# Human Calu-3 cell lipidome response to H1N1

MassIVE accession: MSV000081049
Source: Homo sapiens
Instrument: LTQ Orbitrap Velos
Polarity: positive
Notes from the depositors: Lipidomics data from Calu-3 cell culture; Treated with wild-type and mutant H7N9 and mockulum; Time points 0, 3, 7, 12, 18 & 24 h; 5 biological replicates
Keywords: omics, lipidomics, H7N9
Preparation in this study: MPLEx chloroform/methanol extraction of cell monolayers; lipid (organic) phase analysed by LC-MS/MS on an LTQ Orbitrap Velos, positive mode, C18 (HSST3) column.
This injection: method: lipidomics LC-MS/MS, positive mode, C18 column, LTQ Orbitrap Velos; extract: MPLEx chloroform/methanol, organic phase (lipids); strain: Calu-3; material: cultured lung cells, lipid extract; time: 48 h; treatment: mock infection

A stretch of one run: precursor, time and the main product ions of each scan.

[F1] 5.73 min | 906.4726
m/z (Th)	Intensity
429.0694	8
653.4532	4
671.4216	10
689.4749	10
707.4805	13
725.4396	23
743.4723	100
819.4656	13
844.3937	5
888.6733	9

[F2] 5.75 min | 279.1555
m/z (Th)	Intensity
149.0178	19
167.0776	12
203.1391	5
205.0511	100
207.0985	5
219.0895	9
235.1614	7
243.1147	10
261.1989	60
262.2263	5

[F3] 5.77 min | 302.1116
m/z (Th)	Intensity
95.0116	14
163.0355	19
167.1889	12
179.0547	11
185.0847	10
189.0319	13
205.0866	12
243.2159	11
270.0764	10
285.2251	100

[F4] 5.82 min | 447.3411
m/z (Th)	Intensity
141.0746	49
289.0862	100
307.1795	54
365.2002	12
389.2427	35
429.0866	48
430.0247	32
431.1978	79
437.9970	16
438.9489	17

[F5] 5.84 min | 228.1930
m/z (Th)	Intensity
109.1490	3
147.1316	2
151.0444	2
175.1272	30
183.0416	2
193.1490	100
196.2411	3
201.2440	1
210.2001	22
211.1462	96

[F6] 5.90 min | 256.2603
m/z (Th)	Intensity
98.1086	16
127.1581	8
159.1611	11
198.1666	8
210.2120	9
214.2413	10
215.1066	11
220.1860	9
238.1325	100
239.0172	65

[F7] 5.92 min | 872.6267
m/z (Th)	Intensity
562.1901	7
592.3302	4
687.5942	100
785.5686	27
786.7885	9
787.6703	6
815.5017	5
854.5590	25
855.6154	14
872.6387	12

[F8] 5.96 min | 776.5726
m/z (Th)	Intensity
184.0137	7
185.0089	4
339.4183	4
577.5201	5
591.6117	100
635.6964	4
716.9779	5
741.5714	4
758.6206	16
767.2996	8

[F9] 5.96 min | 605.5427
m/z (Th)	Intensity
95.0844	43
97.1000	24
109.0998	31
111.1154	13
121.0996	17
123.1153	15
135.1150	18
149.1304	9
265.2491	20
605.5417	100

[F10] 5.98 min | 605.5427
m/z (Th)	Intensity
265.3022	100
267.2547	78
520.1210	27
531.4017	41
545.3698	36
547.5114	97
559.3021	39
561.8307	42
587.1279	90
588.2627	69

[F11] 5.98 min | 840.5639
m/z (Th)	Intensity
120.9645	15
207.9951	100
218.2102	4
380.8370	4
412.8475	4
586.1429	4
633.5713	24
655.5522	17
746.3663	4
753.4790	4

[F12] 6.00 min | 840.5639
m/z (Th)	Intensity
208.0023	7
579.8156	6
633.6125	20
655.5698	100
668.7723	4
742.5372	14
753.5176	31
781.9500	3
804.5619	3
822.4601	9

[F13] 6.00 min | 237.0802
m/z (Th)	Intensity
105.0323	3
116.9666	100
134.9769	11
152.9870	3
191.0828	2
195.0334	62
209.0929	1
219.0774	3
227.9223	3

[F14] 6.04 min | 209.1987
m/z (Th)	Intensity
124.9844	4
135.0450	6
149.0748	14
151.1219	5
153.1100	6
163.1402	10
167.0915	14
167.9055	10
173.0327	9
191.0630	100

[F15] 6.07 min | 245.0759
m/z (Th)	Intensity
133.0305	22
145.0052	20
163.0637	23
171.1478	32
185.1218	34
209.1451	19
213.1837	48
217.1147	25
227.0018	100
228.2072	33

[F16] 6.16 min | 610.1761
m/z (Th)	Intensity
149.0427	55
221.0810	55
239.0915	24
281.0470	32
285.0059	100
299.0574	35
344.9720	14
355.0650	76
400.9786	23
418.9892	15

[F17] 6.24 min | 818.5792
m/z (Th)	Intensity
453.9043	2
594.4207	3
611.4187	2
633.5590	100
634.4120	3
692.3607	2
731.7267	19
760.2512	3
800.5530	9
801.6497	3

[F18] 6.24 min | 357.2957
m/z (Th)	Intensity
115.0375	49
227.9220	21
243.0549	7
244.0566	16
251.1558	6
267.9642	32
287.0027	5
287.1326	6
316.8540	100
326.8491	25

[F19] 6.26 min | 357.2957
m/z (Th)	Intensity
113.0781	11
115.0114	31
133.0061	21
227.1093	17
244.2819	7
245.1319	100
287.1750	6
339.1705	13
340.0494	7
341.1383	6

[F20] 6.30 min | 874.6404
m/z (Th)	Intensity
564.3640	5
590.3019	14
689.7738	100
769.6321	4
776.5922	5
787.6030	26
788.8405	4
830.1340	4
845.1184	5
852.4679	4

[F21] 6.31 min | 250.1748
m/z (Th)	Intensity
95.0480	7
138.9906	8
153.0677	21
175.0132	6
182.0466	5
223.9733	12
227.9222	15
233.0322	14
241.9841	37
250.1745	100

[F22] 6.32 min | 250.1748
m/z (Th)	Intensity
152.1118	13
173.0910	20
194.0528	16
205.1305	10
207.0703	10
209.9653	15
218.1612	10
222.1201	21
232.1568	100
233.1357	58

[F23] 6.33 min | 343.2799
m/z (Th)	Intensity
105.0322	18
138.9910	12
143.0082	8
164.9175	8
240.2291	100
243.0961	9
265.9365	12
275.0553	6
275.0981	7
320.8494	38

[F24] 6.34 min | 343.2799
m/z (Th)	Intensity
118.9622	19
231.1162	80
240.2442	100
243.1330	50
255.1221	11
297.0632	8
311.1971	10
325.1819	63
326.1449	13
343.2778	14

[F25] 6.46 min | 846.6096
m/z (Th)	Intensity
475.2643	7
562.3680	9
564.2771	13
575.5066	6
639.6886	12
660.7202	12
661.6108	100
748.4182	7
828.6453	14
829.5537	7

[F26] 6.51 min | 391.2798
m/z (Th)	Intensity
149.0213	100
167.0315	13
211.0722	13

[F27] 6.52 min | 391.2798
m/z (Th)	Intensity
113.0845	38
148.9957	95
167.0597	15
211.1299	3
261.2054	26
275.2103	3
279.1428	100
330.9943	2
373.1990	11
374.2775	6

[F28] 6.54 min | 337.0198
m/z (Th)	Intensity
141.0680	7
151.0135	10
159.0784	5
163.0134	17
169.0737	2
175.0130	10
181.0237	3
227.0436	9
239.0433	3
337.0191	100

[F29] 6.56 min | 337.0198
m/z (Th)	Intensity
83.0285	7
175.1411	11
206.1896	10
277.0119	10
279.2000	26
293.2784	9
301.2873	7
307.2182	8
319.1413	100
320.3686	14

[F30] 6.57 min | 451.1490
m/z (Th)	Intensity
165.0287	23
175.0132	14
321.0256	10
331.1256	100
338.0229	21
339.0232	37
377.0862	30
387.1876	16
395.0909	45
433.1471	21

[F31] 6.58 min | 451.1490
m/z (Th)	Intensity
331.1201	2
387.1691	19
387.8460	2
391.1440	6
393.1915	7
394.0901	19
395.0627	100
419.2226	3
433.1226	25
434.4594	2

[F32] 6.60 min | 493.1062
m/z (Th)	Intensity
373.2087	29
408.0567	32
433.0269	69
435.1918	28
457.1984	41
475.3927	100
476.2116	70
477.1289	28
482.4256	26
484.8993	50

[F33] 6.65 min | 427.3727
m/z (Th)	Intensity
101.0584	62
111.0425	100
129.0528	61
147.0634	5
155.8848	2
261.1538	2
269.2081	5
273.3099	2
278.7644	2
340.1574	3

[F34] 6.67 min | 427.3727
m/z (Th)	Intensity
111.0087	4
129.0369	13
269.0715	100
287.1504	25
315.2095	2
358.0428	1
367.1264	1
369.2086	1
409.2456	4
410.3523	6

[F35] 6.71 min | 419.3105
m/z (Th)	Intensity
127.0217	49
148.9829	12
275.0606	100
293.0961	39
358.9979	6
361.0199	4
384.3218	11
391.8359	5
401.1611	22
402.0580	17

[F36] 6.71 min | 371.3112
m/z (Th)	Intensity
101.0584	32
111.0426	62
116.9666	51
129.0529	45
138.9905	10
147.0636	7
195.0334	100
268.2598	42
268.9438	8
285.0056	7

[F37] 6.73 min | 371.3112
m/z (Th)	Intensity
111.0564	3
129.0301	22
146.9824	18
241.1143	30
259.1663	100
268.2240	11
313.2894	3
329.0661	6
353.2168	7
355.0716	15

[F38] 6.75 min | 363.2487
m/z (Th)	Intensity
149.0287	21
233.1581	2
247.0714	100
265.2096	16
303.1215	3
305.0673	5
317.1789	4
331.2198	5
345.1913	20
346.2841	4

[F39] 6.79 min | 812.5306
m/z (Th)	Intensity
207.9119	100
514.3345	3
530.2544	3
605.5640	77
606.2322	3
627.5952	65
645.4474	10
714.5885	50
725.5511	89
781.4753	3

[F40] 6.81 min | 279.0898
m/z (Th)	Intensity
149.0693	15
167.0366	14
205.1027	100
219.2277	7
233.1307	8
237.8718	4
243.2730	9
251.1743	9
261.1471	40
262.2601	5

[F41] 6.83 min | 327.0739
m/z (Th)	Intensity
175.0287	6
228.2078	8
250.9421	100
253.2357	4
266.1707	2
267.0574	8
282.9080	4
291.2982	3
309.2675	20
310.2668	3

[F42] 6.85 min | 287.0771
m/z (Th)	Intensity
177.0154	100
187.0460	6
209.2576	4
226.9687	10
228.7989	4
242.9981	5
244.2300	4
251.2274	4
269.1634	34
270.0406	6

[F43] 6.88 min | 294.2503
m/z (Th)	Intensity
113.0694	41
130.0956	4
142.0955	88
154.0952	58
195.1462	73
212.1727	13
224.1724	63
227.9223	5
277.0736	19
294.2506	100

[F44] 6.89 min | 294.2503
m/z (Th)	Intensity
142.0898	9
154.1061	9
212.2353	7
224.1800	100
225.1955	5
234.1292	9
249.9932	5
258.1370	4
276.1861	27
277.1251	23

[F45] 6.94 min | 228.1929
m/z (Th)	Intensity
95.1177	3
97.1091	2
129.0454	2
133.1212	2
151.1418	2
155.0501	2
175.1176	30
193.0844	97
210.1100	18
211.0893	100

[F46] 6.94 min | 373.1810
m/z (Th)	Intensity
101.0584	7
111.0426	36
129.0528	8
141.0889	1
169.0834	19
187.0938	100
227.1244	12
245.1347	4
246.9574	2
373.1806	22

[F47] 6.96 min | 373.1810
m/z (Th)	Intensity
129.0271	4
169.0422	15
187.0558	100
227.1081	33
313.2103	3
315.1716	4
336.9687	4
355.2190	22
356.1534	5
357.1255	4

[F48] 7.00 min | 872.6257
m/z (Th)	Intensity
588.2129	8
590.3690	11
665.4982	4
687.6647	100
688.6683	3
785.5221	21
815.4774	3
837.5159	3
854.4266	3
855.4551	5

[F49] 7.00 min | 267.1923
m/z (Th)	Intensity
105.0322	5
120.9802	4
123.0787	2
138.9908	13
179.0326	8
207.0972	3
209.9116	8
224.9756	100
227.9220	96
237.9174	26

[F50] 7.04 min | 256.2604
m/z (Th)	Intensity
171.1854	8
196.1341	8
197.1679	14
220.1993	7
224.1141	7
228.0913	7
238.2249	100
239.1664	63
240.0734	43
241.0470	7

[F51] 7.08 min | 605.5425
m/z (Th)	Intensity
95.0844	44
97.1000	25
109.0998	31
111.1154	12
121.0995	19
123.1152	16
135.1149	17
149.1302	9
265.2491	17
605.5414	100

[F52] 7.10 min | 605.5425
m/z (Th)	Intensity
265.2209	80
470.1056	39
545.0848	32
547.3669	100
562.1851	33
573.2955	27
586.9390	35
587.6609	32
588.4769	37
596.7662	22

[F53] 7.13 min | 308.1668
m/z (Th)	Intensity
105.0322	10
224.9758	20
229.9204	20
238.0765	100
238.1517	10
247.0695	33
266.9854	71
267.9357	29
290.1712	20
290.2068	11

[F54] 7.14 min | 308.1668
m/z (Th)	Intensity
117.0688	7
173.1670	6
232.2834	6
238.0781	49
247.1082	100
267.0126	15
272.1478	5
289.3491	4
290.1468	39
291.1817	20

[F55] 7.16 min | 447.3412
m/z (Th)	Intensity
141.0380	91
289.1951	100
307.1780	84
353.0037	12
362.8544	16
388.9213	16
412.2647	14
429.3080	44
430.2221	39
431.1082	68

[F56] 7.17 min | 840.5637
m/z (Th)	Intensity
95.0842	3
120.9645	14
207.9950	100
266.8831	3
317.2686	4
414.1082	4
433.8638	4
633.5720	24
655.5515	18
763.1937	3

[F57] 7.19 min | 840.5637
m/z (Th)	Intensity
207.9726	12
556.2864	6
584.2052	5
633.7308	13
655.6647	100
742.7300	17
753.5754	27
764.6095	4
780.2755	4
822.7429	11

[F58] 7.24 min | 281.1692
m/z (Th)	Intensity
95.0844	4
104.9914	2
105.0322	29
109.0998	3
123.1153	2
147.0781	2
169.0448	2
182.1150	10
263.1051	2
281.1685	100

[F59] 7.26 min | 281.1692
m/z (Th)	Intensity
104.9970	7
171.1505	7
182.2310	6
221.0927	11
235.0902	7
245.2342	20
249.1117	7
253.1937	9
263.1302	100
263.9977	6

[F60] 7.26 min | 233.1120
m/z (Th)	Intensity
121.0992	3
163.0730	3
169.8693	4
187.8794	7
193.0200	4
205.0982	5
210.8957	17
215.1394	4
220.8909	4
233.1109	100
